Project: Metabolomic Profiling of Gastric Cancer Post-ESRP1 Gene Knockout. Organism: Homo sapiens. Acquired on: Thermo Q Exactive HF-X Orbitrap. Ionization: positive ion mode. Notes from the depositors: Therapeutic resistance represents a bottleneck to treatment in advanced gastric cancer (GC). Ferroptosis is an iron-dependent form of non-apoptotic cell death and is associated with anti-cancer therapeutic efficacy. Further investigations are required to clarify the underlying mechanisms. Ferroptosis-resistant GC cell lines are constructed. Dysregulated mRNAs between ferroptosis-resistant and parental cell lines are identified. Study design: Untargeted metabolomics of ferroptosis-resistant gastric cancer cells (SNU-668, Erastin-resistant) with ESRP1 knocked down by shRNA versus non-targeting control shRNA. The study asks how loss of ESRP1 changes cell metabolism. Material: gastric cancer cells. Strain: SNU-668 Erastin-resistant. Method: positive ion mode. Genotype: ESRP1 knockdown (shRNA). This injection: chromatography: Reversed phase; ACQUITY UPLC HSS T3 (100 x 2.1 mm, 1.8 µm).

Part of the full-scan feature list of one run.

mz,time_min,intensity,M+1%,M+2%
163.1116,6.03,1.5e6,-,-
235.1690,6.03,1.4e6,-,-
443.0647,6.03,1.0e6,-,-
135.1167,6.03,9.3e5,-,-
479.3085,6.03,9.2e5,-,-
89.0601,6.03,9.1e5,-,-
165.5629,6.04,4.3e6,21,-
132.1019,6.04,3.7e6,-,-
296.2563,6.04,2.8e6,-,-
446.1278,6.04,2.3e6,-,-
249.1119,6.04,1.9e6,-,-
441.0682,6.04,1.2e6,-,-
202.6596,6.04,1.1e6,-,-
145.0497,6.04,1.0e6,-,-
430.2213,6.04,9.8e5,-,-
272.2578,6.04,6.3e6,22,57
334.2939,6.04,1.7e6,-,-
158.1538,6.05,1.4e7,12,-
290.2684,6.05,1.2e7,19,-
327.1408,6.05,7.7e6,12,-
305.1586,6.05,4.4e6,-,-
270.3149,6.05,3.0e6,-,-
215.1574,6.05,2.7e6,-,-
81.0533,6.05,2.6e6,-,-
214.2525,6.05,2.5e6,-,-
421.3163,6.05,2.1e6,-,-
419.2256,6.05,1.7e6,-,-
226.1223,6.05,1.6e6,-,-
558.4200,6.05,1.2e6,-,-
113.9639,6.05,7.9e5,-,-
463.3634,6.06,9.2e6,31,-
477.3429,6.06,8.4e6,32,-
83.0608,6.06,6.5e6,-,-
85.1016,6.06,4.3e6,-,-
414.2144,6.06,2.7e6,-,-
220.1312,6.06,2.4e6,-,-
436.3160,6.06,2.3e6,-,-
200.2371,6.06,1.8e6,-,-
79.0421,6.06,1.6e6,-,-
327.0076,6.06,1.2e6,-,-
322.1854,6.06,1.1e6,-,-
563.3754,6.06,8.1e5,-,-
246.1519,6.07,1.4e7,18,-
83.0860,6.07,7.5e6,-,-
329.0045,6.07,1.5e6,-,-
186.2214,6.07,1.2e6,-,-
227.1573,6.07,1.2e6,-,-
141.9586,6.07,9.4e5,-,-
270.2790,6.07,8.9e5,-,-
244.2631,6.07,6.8e6,22,-
286.3099,6.07,2.7e6,-,-
134.0712,6.07,2.5e6,-,-
332.3153,6.07,1.8e6,-,-
286.2734,6.07,1.4e6,-,-
212.2371,6.07,1.4e6,-,-
370.2946,6.08,2.8e6,-,-
268.2632,6.08,1.1e6,-,-
85.0783,6.09,2.5e6,-,-
269.6357,6.09,2.4e6,-,-
172.5707,6.09,1.7e6,-,-
269.1717,6.09,1.7e6,-,-
533.2144,6.09,1.5e6,-,-
500.1756,6.09,1.5e6,-,-
130.0499,6.09,9.8e5,-,-
103.1250,6.09,9.6e5,-,-
446.3468,6.09,8.8e5,-,-
261.1304,6.09,7.9e5,-,-
219.0939,6.10,1.4e7,34,-
483.1855,6.10,1.3e7,44,13
846.4416,6.10,1.2e7,50,-
426.1954,6.10,1.2e7,44,-
516.3292,6.10,9.2e6,26,-
397.2001,6.10,6.7e6,32,-
494.2524,6.10,6.4e6,40,-
473.1568,6.10,5.9e6,35,41
295.1170,6.10,5.9e6,26,-
239.6069,6.10,5.6e6,44,-
851.3969,6.10,5.2e6,66,-
117.0700,6.10,4.5e6,-,-
103.0545,6.10,3.8e6,-,-
104.0624,6.10,3.8e6,-,-
248.6122,6.10,3.4e6,-,-
115.0544,6.10,3.3e6,-,-
495.1523,6.10,2.9e6,-,-
867.3709,6.10,2.8e6,-,-
260.1204,6.10,2.7e6,-,-
299.1485,6.10,2.2e6,-,-
263.1275,6.10,1.9e6,-,-
129.0547,6.10,1.8e6,-,-
177.1273,6.10,1.8e6,-,-
228.0991,6.10,1.6e6,-,-
85.0288,6.10,1.5e6,-,-
260.6216,6.10,1.5e6,-,-
818.4091,6.10,1.5e6,-,-
102.1089,6.10,1.4e6,-,-
83.0392,6.10,1.3e6,-,-
106.0654,6.10,9.6e5,-,-
317.2106,6.10,8.9e5,-,-
553.0968,6.10,8.2e5,-,-
127.1119,6.10,8.0e5,-,-
390.3569,6.11,7.6e6,19,-
446.2528,6.11,5.5e6,25,-
133.0647,6.11,4.7e6,-,-
182.0090,6.11,3.5e6,-,-
83.0496,6.11,2.1e6,-,-
145.1011,6.11,1.5e6,-,-
103.8010,6.11,1.5e6,-,-
132.0808,6.11,1.1e6,-,-
279.1225,6.11,1.0e6,-,-
341.2624,6.11,8.7e5,-,-
387.2342,6.11,2.9e6,-,-
74.0969,6.11,2.2e6,-,-
555.3165,6.11,1.5e6,-,-
102.1319,6.11,1.4e6,-,-
103.8030,6.11,1.1e6,-,-
298.3465,6.11,9.7e5,-,-
447.2916,6.12,6.5e6,20,-
329.1924,6.12,2.5e6,-,-
283.1509,6.12,2.3e6,-,-
311.1820,6.12,2.1e6,-,-
217.1046,6.12,9.9e5,-,-
415.2640,6.13,1.8e6,-,-
253.1404,6.13,1.7e6,-,-
453.3426,6.13,1.6e6,-,-
98.9845,6.13,1.4e6,-,-
414.3203,6.13,9.9e5,-,-
241.1728,6.14,1.1e7,14,-
258.2787,6.14,6.0e6,-,-
395.3087,6.14,4.2e6,31,-
170.0962,6.14,2.3e6,-,-
207.0987,6.14,2.2e6,-,-
314.3412,6.14,1.4e6,-,-
227.0635,6.14,1.4e6,-,-
194.1557,6.14,9.9e5,-,-
389.2504,6.14,8.7e5,-,-
224.1277,6.14,7.8e5,-,-
451.2749,6.14,6.0e6,-,-
476.3147,6.14,2.6e6,-,-
376.2916,6.14,2.5e6,-,-
495.3461,6.14,2.3e6,-,-
119.0886,6.14,2.0e6,-,-
581.0884,6.14,1.7e6,-,-
473.2633,6.14,1.7e6,-,-
341.2771,6.14,1.7e6,-,-
509.2334,6.14,1.6e6,-,-
579.0912,6.14,1.4e6,-,-
493.2590,6.15,3.5e6,-,-
416.3363,6.15,3.5e6,-,-
260.1674,6.15,3.1e6,-,-
279.1011,6.15,1.6e6,-,-
94.0655,6.15,1.4e6,-,-
336.2504,6.15,1.0e6,-,-
448.3411,6.16,3.7e6,24,-
369.3470,6.16,1.8e6,-,-
154.9901,6.16,1.5e6,-,-
272.2944,6.16,1.4e6,-,-
268.2630,6.16,1.1e6,-,-
268.2265,6.16,1.1e6,-,-
182.9850,6.17,4.5e6,-,-
150.1123,6.17,2.6e6,-,-
94.5472,6.17,1.5e6,-,-
264.2683,6.17,9.9e5,-,-
269.1715,6.17,9.0e5,-,-
139.9878,6.17,8.5e5,-,-
424.3411,6.18,7.4e6,-,-
327.2133,6.18,6.5e6,-,-
457.2761,6.18,6.1e6,21,-
474.3565,6.18,5.0e6,24,-
386.3255,6.18,4.7e6,28,-
452.3209,6.18,3.7e6,-,-
442.3515,6.18,2.9e6,26,-
195.0991,6.18,1.9e6,-,-
130.0862,6.18,1.8e6,-,-
396.3254,6.18,1.4e6,-,-
334.2345,6.18,1.3e6,-,-
338.2661,6.18,1.2e6,-,-
387.2708,6.18,1.1e6,-,-
86.0879,6.18,1.1e6,-,-
312.2527,6.18,8.9e5,-,-
415.3013,6.18,6.7e6,20,-
151.0725,6.18,3.9e6,-,-
385.2551,6.18,2.7e6,-,-
445.3124,6.18,2.4e6,-,-
225.1455,6.18,2.2e6,-,-
266.2837,6.18,2.1e6,-,-
316.2242,6.18,1.3e6,-,-
181.1194,6.18,1.3e6,-,-
299.1748,6.18,1.2e6,-,-
300.2891,6.19,9.8e6,19,-
355.2444,6.19,7.3e6,17,-
412.3412,6.19,4.6e6,24,-
418.3881,6.19,4.5e6,45,-
239.1611,6.19,3.7e6,-,-
294.2421,6.19,3.4e6,23,-
357.2590,6.19,3.2e6,-,-
281.2945,6.19,2.2e6,-,-
433.1767,6.19,2.0e6,-,-
282.1918,6.19,1.5e6,-,-
255.1561,6.19,1.1e6,-,-
358.3671,6.19,1.1e6,-,-
